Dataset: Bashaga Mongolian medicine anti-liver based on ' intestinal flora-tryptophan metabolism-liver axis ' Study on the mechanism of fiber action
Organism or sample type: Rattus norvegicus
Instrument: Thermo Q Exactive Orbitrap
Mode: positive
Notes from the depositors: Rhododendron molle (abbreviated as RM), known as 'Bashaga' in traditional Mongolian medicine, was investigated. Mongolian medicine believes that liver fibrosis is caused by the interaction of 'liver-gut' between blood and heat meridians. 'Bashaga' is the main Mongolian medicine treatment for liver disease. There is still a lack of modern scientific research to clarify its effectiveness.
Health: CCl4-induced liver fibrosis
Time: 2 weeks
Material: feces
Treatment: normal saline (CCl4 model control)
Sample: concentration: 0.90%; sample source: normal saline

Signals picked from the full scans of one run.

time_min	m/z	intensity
4.49	419.279	1.4e5
4.49	422.275	1.1e5
4.53	361.285	1.3e6
4.53	473.326	1.2e6
4.53	379.296	8.9e5
4.53	437.341	6.1e5
4.53	427.321	5.9e5
4.53	487.305	3.1e5
4.53	389.159	2.6e5
4.53	833.465	2.6e5
4.53	349.237	2.2e5
4.53	203.107	1.8e5
4.53	440.361	1.8e5
4.53	469.296	1.4e5
4.56	288.290	7.9e5
4.56	630.333	6.5e5
4.56	357.170	6.2e5
4.56	258.243	6.1e5
4.56	468.315	5.8e5
4.56	635.287	4.4e5
4.56	441.373	4.1e5
4.56	423.362	4.1e5
4.56	416.246	3.7e5
4.56	591.220	3.7e5
4.56	307.263	3.7e5
4.56	395.241	3.3e5
4.56	429.261	2.0e5
4.56	723.376	2.0e5
4.56	331.191	1.6e5
4.56	528.317	1.6e5
4.56	503.300	1.5e5
4.56	455.279	1.5e5
4.56	273.221	1.1e5
4.56	115.095	1.0e5
4.60	163.039	3.2e5
4.60	431.279	2.9e5
4.64	389.196	1.7e6
4.64	345.243	9.0e5
4.64	461.236	5.4e5
4.64	269.211	3.9e5
4.64	314.305	3.7e5
4.64	251.201	3.6e5
4.64	383.327	3.6e5
4.64	413.268	3.0e5
4.64	327.232	2.9e5
4.64	407.206	2.7e5
4.64	439.254	1.9e5
4.64	299.237	1.2e5
4.67	251.164	4.1e5
4.67	177.091	1.5e5
4.67	130.065	1.2e5
4.71	387.253	1.7e6
4.71	405.264	9.6e5
4.71	165.091	9.1e5
4.71	378.311	5.9e5
4.71	354.191	5.6e5
4.71	261.149	4.5e5
4.71	511.160	3.6e5
4.71	277.144	1.8e5
4.71	319.190	1.5e5
4.71	144.138	1.5e5
4.71	269.175	1.2e5
4.71	147.044	1.1e5
4.75	464.320	5.7e5
4.75	480.352	3.8e5
4.78	423.274	1.5e6
4.78	274.274	6.4e5
4.78	299.092	4.2e5
4.78	351.199	1.9e5
4.82	228.269	1.7e6
4.82	475.342	1.2e6
4.82	413.374	1.2e6
4.82	316.285	1.1e6
4.82	309.279	1.1e6
4.82	353.230	9.7e5
4.82	313.237	9.6e5
4.82	446.308	9.2e5
4.82	419.170	7.5e5
4.82	421.310	6.9e5
4.82	382.331	5.8e5
4.82	140.082	5.4e5
4.82	184.003	4.6e5
4.82	405.311	4.5e5
4.82	487.342	4.3e5
4.82	323.258	4.0e5
4.82	123.079	3.5e5
4.82	410.327	3.1e5
4.82	393.315	2.7e5
4.82	381.262	2.4e5
4.82	367.282	2.4e5
4.82	382.222	2.3e5
4.82	121.029	2.2e5
4.82	113.071	2.0e5
4.82	485.289	1.5e5
4.82	526.286	1.4e5
4.82	318.688	1.4e5
4.82	205.123	1.3e5
4.82	130.164	1.2e5
4.82	231.138	1.2e5
4.82	102.128	1.2e5
4.85	228.196	1.1e6
4.85	295.227	9.1e5
4.85	180.102	8.9e5
4.85	232.133	7.2e5
4.85	593.333	7.1e5
4.85	456.355	7.0e5
4.85	505.298	4.7e5
4.85	491.373	4.6e5
4.85	513.355	4.2e5
4.85	193.159	3.2e5
4.85	483.315	3.1e5
4.85	441.283	2.8e5
4.85	250.178	2.1e5
4.85	477.321	1.4e5
4.85	211.169	1.4e5
4.85	231.174	1.3e5
4.85	104.031	1.2e5
4.85	354.932	1.1e5
4.85	144.175	1.1e5
4.85	217.159	1.0e5
4.89	425.341	1.5e6
4.89	407.331	4.0e5
4.89	444.355	3.2e5
4.89	207.175	2.6e5
4.89	112.520	2.4e5
4.93	471.347	1.4e6
4.93	453.336	9.0e5
4.93	801.309	3.3e5
4.93	325.237	2.7e5
4.93	489.358	2.5e5
4.93	467.316	1.9e5
4.93	422.350	1.5e5
4.93	235.133	1.3e5
4.93	155.987	1.1e5
4.96	298.274	9.7e5
4.96	280.263	9.5e5
4.96	363.301	9.0e5
4.96	383.240	5.7e5
4.96	433.331	5.5e5
4.96	485.326	5.4e5
4.96	381.312	4.5e5
4.96	441.300	3.5e5
4.96	403.284	2.7e5
4.96	307.227	2.6e5
4.96	503.336	1.8e5
4.96	169.050	1.1e5
5.00	653.257	1.4e6
5.00	443.352	1.0e6
5.00	329.157	8.1e5
5.00	295.190	8.0e5
5.00	688.375	7.6e5
5.00	272.258	5.9e5
5.00	412.291	5.0e5
5.00	404.327	4.8e5
5.00	693.330	4.7e5
5.00	199.975	3.9e5
5.00	277.180	3.8e5
5.00	195.102	3.4e5
5.00	401.268	2.9e5
5.00	307.175	2.8e5
5.00	409.256	2.7e5
5.00	225.029	2.5e5
5.00	327.289	2.4e5
5.00	170.981	1.6e5
5.00	181.978	1.6e5
5.00	140.951	1.6e5
5.00	236.173	1.5e5
5.00	326.196	1.2e5
5.00	154.997	1.2e5
5.00	130.154	1.1e5
5.00	180.045	1.0e5
5.04	376.293	7.3e5
5.04	407.279	7.0e5
5.04	223.133	6.2e5
5.11	437.302	6.7e5
5.11	451.318	4.7e5
5.11	462.304	2.7e5
5.11	405.352	1.2e5
5.15	389.269	1.8e6
5.15	426.233	1.8e6
5.15	346.332	1.7e6
5.15	623.246	1.6e6
5.15	329.268	1.4e6
5.15	139.018	1.4e6
5.15	519.278	1.4e6
5.15	459.284	1.3e6
5.15	412.233	1.3e6
5.15	451.364	1.1e6
5.15	369.261	1.1e6
5.15	437.341	1.1e6
5.15	423.362	9.6e5
5.15	443.240	8.4e5
5.15	297.242	8.3e5
5.15	123.041	7.8e5
5.15	327.268	7.5e5
5.15	584.327	6.0e5
5.15	307.263	5.7e5
5.15	151.035	5.2e5
5.15	489.357	5.1e5
5.15	529.351	5.0e5
5.15	412.246	4.8e5
5.15	403.247	4.6e5
5.15	200.247	4.2e5
5.15	570.312	4.0e5
5.15	200.228	3.9e5
5.15	482.347	3.8e5
5.15	394.295	3.7e5
5.15	319.190	3.6e5
5.15	531.366	3.5e5
5.15	208.040	2.5e5
5.15	385.274	2.5e5
5.15	419.329	2.4e5
5.15	463.306	2.4e5
5.15	428.324	2.2e5
5.15	136.062	2.1e5
5.15	421.257	2.1e5
5.15	473.289	2.1e5
5.15	422.275	2.0e5
5.15	401.231	2.0e5
5.15	336.238	2.0e5
5.15	191.107	1.8e5
5.15	339.252	1.7e5
5.15	222.112	1.5e5
5.15	442.279	1.4e5
5.18	175.148	1.8e6
5.18	413.266	1.6e6
5.18	247.169	1.6e6
5.18	243.211	1.4e6
5.18	321.258	1.4e6
5.18	135.117	1.4e6
5.18	279.232	1.3e6
5.18	189.164	1.3e6
5.18	118.065	1.1e6
5.18	475.340	1.1e6
5.18	207.138	1.1e6
5.18	488.246	9.7e5
5.18	149.133	9.3e5
5.18	215.179	9.3e5
5.18	203.180	9.2e5
5.18	229.195	8.2e5
5.18	195.138	7.9e5
5.18	133.101	7.8e5
5.18	147.117	7.6e5
5.18	289.216	7.5e5
5.18	261.185	7.5e5
5.18	125.986	7.4e5
5.18	138.995	7.3e5
5.18	201.164	7.3e5
5.18	233.154	7.2e5
5.18	181.122	6.7e5
5.18	447.219	6.5e5
5.18	487.304	6.3e5
5.18	119.086	6.3e5
5.18	257.226	6.1e5
5.18	203.143	5.7e5
5.18	172.957	5.7e5
5.18	533.345	5.4e5
5.18	499.303	5.2e5
5.18	121.101	5.1e5
5.18	159.117	5.0e5
5.18	445.294	4.9e5
5.18	490.247	4.4e5
5.18	203.106	4.3e5
5.18	180.990	4.2e5
5.18	105.070	4.1e5
5.18	489.320	4.0e5
5.18	417.337	3.9e5
5.18	480.315	3.8e5
5.18	501.319	3.7e5
5.18	148.133	3.6e5
5.18	163.148	3.6e5
5.18	301.216	3.5e5
5.18	306.190	3.4e5
5.18	461.326	3.2e5
5.18	430.262	3.2e5
5.18	167.107	3.0e5
5.18	193.122	3.0e5
5.18	531.330	2.9e5
5.18	151.075	2.9e5
5.18	187.148	2.8e5
5.18	364.233	2.7e5
5.18	545.344	2.7e5
5.18	145.101	2.6e5
5.18	217.195	2.5e5
5.18	177.128	2.3e5
5.18	547.324	2.3e5
5.18	469.294	2.2e5
5.18	273.221	2.1e5
5.18	181.988	2.1e5
5.18	189.127	2.1e5
5.18	224.012	2.0e5
5.18	185.023	1.9e5
5.22	158.154	1.0e6
5.22	281.248	8.6e5
5.22	263.237	3.6e5
5.22	223.169	2.9e5
5.22	109.102	2.4e5
5.22	175.112	1.8e5
5.22	155.107	1.8e5
5.22	199.148	1.3e5
5.22	137.096	1.2e5
5.25	617.331	1.9e6
5.25	335.258	1.4e6
5.25	875.475	9.1e5
5.25	317.248	6.1e5
5.25	206.190	5.2e5
5.25	399.326	4.5e5
5.25	445.331	4.4e5
5.25	309.242	3.7e5
5.25	367.246	3.1e5
5.25	305.247	2.0e5
5.25	594.337	1.9e5
5.25	255.211	1.7e5
5.25	444.319	1.4e5
5.25	127.039	1.4e5
5.25	102.128	1.4e5
5.29	112.520	2.9e5
5.33	305.186	1.4e6
5.33	318.159	1.2e6
5.33	225.149	1.1e6
5.33	407.327	1.0e6
5.33	635.315	8.7e5
5.33	455.316	7.6e5
5.33	177.164	4.4e5
5.33	658.327	4.3e5
5.33	347.659	4.2e5
5.33	293.186	4.2e5
5.33	482.330	3.4e5
5.33	475.378	2.8e5
5.33	613.359	2.6e5
5.33	663.283	2.0e5
5.33	405.264	1.1e5
5.36	470.276	7.5e5
5.36	435.325	5.9e5
5.36	593.333	5.3e5
5.36	563.340	4.3e5
5.36	751.371	4.1e5
5.36	149.096	3.9e5
5.36	541.357	2.3e5
5.36	272.258	1.7e5
5.40	167.070	1.9e6
5.40	427.173	1.4e6
5.40	473.326	1.3e6
5.40	193.086	8.1e5
5.40	252.123	7.3e5
5.40	421.346	7.1e5
5.40	211.097	7.0e5
5.40	249.185	5.0e5
5.40	281.211	4.7e5
5.40	746.415	3.7e5
5.40	186.222	3.1e5
5.40	283.149	1.6e5
5.40	221.190	1.5e5
5.40	161.096	1.2e5
5.44	330.300	1.3e6
5.44	327.268	5.6e5
5.44	467.277	4.8e5
5.44	313.274	3.9e5
5.44	449.266	2.7e5
5.44	423.289	2.0e5
5.44	276.659	1.7e5
5.44	228.232	1.3e5
5.44	296.145	1.2e5
5.47	286.274	1.9e6
5.47	448.325	1.7e6
5.47	466.335	1.5e6
5.47	107.086	7.2e5
5.47	277.180	7.0e5
5.47	464.320	6.6e5
5.47	501.321	5.6e5
5.47	413.267	3.5e5
5.47	281.175	3.5e5
5.47	138.055	1.8e5
5.47	507.270	1.3e5
5.47	529.350	1.2e5
5.47	432.320	1.1e5
5.47	475.305	1.1e5
5.51	256.146	1.5e6
5.51	450.406	1.2e6
5.51	475.252	9.6e5
5.51	264.132	7.2e5
5.51	246.122	5.2e5
5.51	111.985	4.5e5
5.51	132.081	4.5e5
5.51	485.288	4.3e5
5.51	399.213	3.6e5
5.51	148.133	2.4e5
5.51	603.364	2.2e5
5.51	452.321	2.2e5
5.51	309.206	2.1e5
5.51	483.311	2.0e5
5.51	409.257	2.0e5
5.51	244.638	1.5e5
5.51	174.954	1.5e5
5.51	447.310	1.4e5
5.51	263.164	1.4e5
5.51	137.988	1.2e5
5.51	447.347	1.2e5
5.51	132.102	1.2e5
5.51	353.248	1.1e5
